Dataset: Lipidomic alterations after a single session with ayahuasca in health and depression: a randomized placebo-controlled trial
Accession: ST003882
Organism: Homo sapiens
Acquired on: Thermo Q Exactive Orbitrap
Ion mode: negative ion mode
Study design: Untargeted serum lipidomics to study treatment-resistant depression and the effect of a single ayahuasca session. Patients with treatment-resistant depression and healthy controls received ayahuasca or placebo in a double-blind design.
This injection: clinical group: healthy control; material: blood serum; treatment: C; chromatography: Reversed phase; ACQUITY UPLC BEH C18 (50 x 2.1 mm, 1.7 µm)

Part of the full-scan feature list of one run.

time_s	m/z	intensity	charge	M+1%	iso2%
822	429.2125	9.7e4	-	-	-
823	171.0275	1.5e5	-	-	-
823	371.2075	1.3e5	-	-	-
824	174.0019	3.0e5	-	-	-
824	141.0112	2.8e5	-	-	-
824	291.0076	7.8e4	-	-	-
825	352.9174	3.9e5	-	-	-
825	434.9202	3.6e5	-	-	-
825	247.0137	2.5e5	-	-	-
825	440.9374	2.1e5	-	-	-
825	592.9101	1.4e5	-	-	-
825	516.9234	1.4e5	-	-	-
825	598.9272	1.3e5	-	-	-
825	292.9054	8.7e4	-	-	-
825	257.1760	8.5e4	-	-	-
825	198.1135	7.7e4	-	-	-
826	117.0193	3.0e5	-	-	-
826	197.9632	2.5e5	-	-	-
826	141.0122	1.6e5	-	-	-
827	178.9631	3.6e5	-	-	-
827	282.9484	2.3e5	-	-	-
827	178.9507	1.9e5	-	-	-
827	229.1808	1.1e5	-	-	-
828	256.9457	9.0e4	-	-	-
828	149.0607	7.5e4	-	-	-
828	147.9631	1.4e5	-	-	-
828	141.0246	1.1e5	-	-	-
828	216.9094	1.0e5	-	-	-
828	184.0979	9.5e4	-	-	-
829	148.9701	2.0e5	-	-	-
829	230.0281	9.3e4	-	-	-
829	212.8348	7.0e4	-	-	-
831	146.9719	1.0e5	-	-	-
831	243.0875	7.9e4	-	-	-
831	363.0428	7.5e4	-	-	-
832	364.9292	6.9e4	-	-	-
833	211.0976	7.7e4	-	-	-
834	167.8774	8.4e4	-	-	-
835	232.0615	9.6e4	-	-	-
836	442.2659	7.3e4	-	-	-
